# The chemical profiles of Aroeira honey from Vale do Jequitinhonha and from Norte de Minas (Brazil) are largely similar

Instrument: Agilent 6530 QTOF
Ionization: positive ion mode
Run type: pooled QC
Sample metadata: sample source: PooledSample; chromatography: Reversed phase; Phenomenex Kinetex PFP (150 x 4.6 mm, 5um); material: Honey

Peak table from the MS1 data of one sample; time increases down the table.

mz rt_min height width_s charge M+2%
351.120 5.97 1.3e3 5 - -
311.139 5.97 1.2e3 8 - -
340.139 5.98 1.1e3 6 - -
123.044 5.98 1.8e3 5 - -
297.242 5.98 1.6e3 4 - -
104.009 5.99 1.3e3 8 - -
297.240 6.00 1.8e3 30 - -
329.173 6.01 1.3e3 19 - -
353.172 6.01 1.2e3 7 - -
111.045 6.03 1.4e3 11 - -
170.996 6.03 1.3e3 11 - -
175.919 6.04 1.6e3 36 - -
126.967 6.04 1.2e3 25 - -
174.099 6.04 1.2e3 5 - -
190.143 6.05 1.3e3 4 - -
234.907 6.05 1.1e3 22 - -
322.130 6.06 1.5e3 4 - -
316.997 6.07 1.1e3 3 - -
229.156 6.08 1.4e3 13 - -
311.141 6.08 1.2e3 4 - -
120.906 6.08 1.1e3 4 - -
511.192 6.10 2.1e3 5 1 -
365.106 6.12 1.6e3 17 - -
176.092 6.12 1.1e3 18 - -
122.055 6.12 1.1e3 25 - -
131.930 6.13 3.6e3 171 - -
308.113 6.13 1.5e3 5 - -
102.944 6.13 1.2e3 23 - -
149.056 6.14 1.5e3 5 - -
391.284 6.14 1.2e3 15 - -
180.102 6.16 2.3e3 5 - -
279.159 6.16 1.4e3 15 - -
116.931 6.16 1.3e3 8 - -
193.931 6.16 1.2e3 5 - -
490.192 6.17 4.5e3 6 1 -
136.062 6.17 1.6e3 10 - -
282.121 6.17 1.4e3 6 - -
207.032 6.18 1.1e3 21 - -
311.074 6.19 4.4e3 5 1 -
313.090 6.19 3.0e3 5 - -
329.171 6.19 1.6e3 3 - -
365.132 6.20 2.1e3 4 1 -
194.118 6.20 3.5e3 23 - -
152.981 6.20 1.5e3 29 - -
120.908 6.20 1.2e3 21 - -
173.072 6.21 3.8e3 5 - -
412.218 6.21 3.4e3 26 - -
437.164 6.21 1.9e3 4 - -
135.044 6.22 2.0e3 18 - -
315.156 6.22 1.4e3 11 - -
140.957 6.23 1.6e3 17 - -
318.156 6.23 1.4e3 7 - -
316.993 6.23 1.2e3 6 - -
393.295 6.23 1.1e3 6 - -
351.121 6.24 2.7e3 5 1 -
107.049 6.25 1.4e3 4 - -
391.286 6.25 1.3e3 15 - -
246.112 6.25 3.9e3 6 - -
120.081 6.25 3.6e3 5 - -
144.102 6.25 1.1e3 20 - -
220.096 6.26 2.7e3 6 1 -
274.108 6.26 2.0e3 6 - -
244.097 6.26 1.8e3 5 - -
244.941 6.26 1.8e3 6 - -
154.977 6.26 1.5e3 11 - -
232.097 6.26 1.5e3 25 - -
220.099 6.27 1.8e3 6 - -
149.059 6.27 1.8e3 5 - -
365.108 6.27 1.8e3 8 - -
208.097 6.27 1.1e3 9 - -
445.796 6.28 2.7e3 92 - -
193.930 6.28 1.8e3 20 - -
174.091 6.28 1.3e3 7 - -
330.147 6.28 1.3e3 4 - -
217.105 6.28 1.2e3 7 - -
115.053 6.28 1.1e3 3 - -
265.126 6.28 1.1e3 3 - -
324.142 6.29 1.8e3 6 1 -
117.058 6.29 1.1e3 6 - -
142.067 6.29 1.1e3 4 - -
136.076 6.30 2.1e3 6 - -
131.071 6.30 1.7e3 4 - -
316.995 6.30 1.3e3 20 - -
132.081 6.31 4.0e3 4 - -
320.114 6.31 1.1e3 12 - -
153.040 6.31 1.1e3 5 - -
178.122 6.31 1.2e3 22 - -
501.157 6.31 1.2e3 7 - -
323.124 6.32 1.7e3 4 - -
133.927 6.33 1.8e3 40 - -
142.947 6.33 1.1e3 24 - -
217.109 6.33 1.1e3 5 - -
339.156 6.34 1.5e3 6 - -
154.974 6.35 1.5e3 13 - -
232.099 6.35 1.1e3 4 - -
196.131 6.37 2.0e3 3 - -
109.029 6.37 1.7e3 5 - -
244.942 6.39 2.0e3 17 - -
107.069 6.41 1.1e3 10 - -
207.029 6.42 1.1e3 6 - -
175.919 6.43 1.5e3 15 - -
233.136 6.43 1.1e3 4 - -
122.969 6.45 1.6e3 20 - -
240.123 6.46 1.4e3 3 - -
382.149 6.47 1.3e3 5 - -
140.955 6.48 1.3e3 5 - -
114.065 6.48 1.2e3 8 - -
297.241 6.48 1.2e3 10 - -
365.109 6.49 1.9e3 4 - -
265.023 6.49 1.6e3 29 - -
141.960 6.49 1.3e3 3 - -
412.215 6.49 1.1e3 9 - -
146.096 6.50 1.1e3 8 - -
192.101 6.51 1.7e3 6 - -
162.130 6.51 1.6e3 16 - -
309.121 6.52 1.3e3 10 - -
150.091 6.52 2.0e3 9 - -
250.109 6.52 1.7e3 9 - -
220.098 6.52 1.3e3 8 - -
218.081 6.52 1.2e3 4 - -
153.138 6.52 1.2e3 10 - -
274.109 6.53 2.5e3 6 - -
132.102 6.53 1.5e3 10 - -
274.107 6.54 2.9e3 8 - -
652.246 6.54 2.5e3 9 - -
546.150 6.54 1.4e3 12 - -
202.086 6.54 1.4e3 5 - -
170.996 6.54 1.3e3 14 - -
145.052 6.54 1.1e3 10 - -
276.054 6.55 2.2e3 13 - -
247.114 6.55 1.6e3 6 - -
388.078 6.55 1.1e3 9 - -
699.232 6.56 3.5e3 11 - -
715.194 6.56 1.8e3 5 1 -
404.059 6.56 1.2e3 7 - -
248.090 6.56 1.1e3 4 - -
333.108 6.56 1.1e3 7 - -
709.188 6.57 3.1e3 9 1 -
418.035 6.57 2.3e3 10 - -
694.222 6.57 2.1e3 11 - -
402.064 6.57 2.1e3 8 - -
413.269 6.57 1.4e3 4 - -
315.157 6.57 1.3e3 14 - -
141.957 6.57 1.2e3 4 - -
262.107 6.57 1.1e3 5 - -
464.062 6.58 3.7e3 14 1 -
217.105 6.58 2.4e3 9 - -
412.090 6.58 2.0e3 11 1 -
143.059 6.58 1.8e3 14 - -
190.088 6.58 1.6e3 5 - -
480.034 6.58 1.4e3 13 - -
112.039 6.58 1.2e3 14 - -
162.090 6.58 4.5e3 14 - -
144.080 6.58 2.8e3 11 - -
133.084 6.58 2.4e3 11 - -
268.117 6.58 2.0e3 9 - -
244.097 6.58 1.8e3 12 - -
753.151 6.58 1.1e3 7 - -
127.039 6.59 3.8e3 9 - -
298.129 6.59 2.0e3 5 - -
280.117 6.59 1.9e3 6 - -
164.986 6.59 1.7e3 4 - -
190.086 6.59 1.3e3 15 - -
204.101 6.59 1.2e3 11 - -
731.171 6.60 1.8e3 10 - -
222.111 6.60 1.3e3 5 - -
283.137 6.61 4.5e3 14 - -
405.173 6.61 2.0e3 10 - -
292.026 6.61 1.6e3 9 - -
715.200 6.61 1.6e3 12 - -
202.085 6.61 1.4e3 4 - -
205.038 6.61 1.3e3 6 - -
420.036 6.61 1.3e3 7 - -
387.162 6.61 1.1e3 5 - -
855.270 6.61 1.1e3 7 1 -
501.157 6.62 3.2e3 5 1 -
382.058 6.62 2.4e3 11 - -
700.233 6.62 1.5e3 11 - -
677.239 6.62 1.3e3 10 - -
228.104 6.62 1.3e3 12 - -
679.230 6.62 1.1e3 9 - -
529.152 6.63 3.1e3 4 1 -
473.126 6.63 2.5e3 14 - -
101.038 6.63 1.9e3 4 - -
230.079 6.63 1.7e3 12 - -
721.214 6.63 1.2e3 9 - -
331.101 6.63 1.1e3 4 - -
332.111 6.63 4.7e3 10 1 -
188.068 6.63 3.4e3 5 - -
150.062 6.63 3.1e3 6 - -
385.086 6.63 2.9e3 4 - -
518.212 6.63 2.8e3 4 1 -
250.038 6.63 2.1e3 5 - -
515.184 6.63 1.8e3 6 - -
517.178 6.63 1.4e3 3 - -
544.110 6.63 1.4e3 4 - -
1104.242 6.63 1.2e3 3 1 -
453.107 6.63 1.1e3 6 - -
148.076 6.64 4.8e3 6 - -
302.010 6.64 4.6e3 6 - -
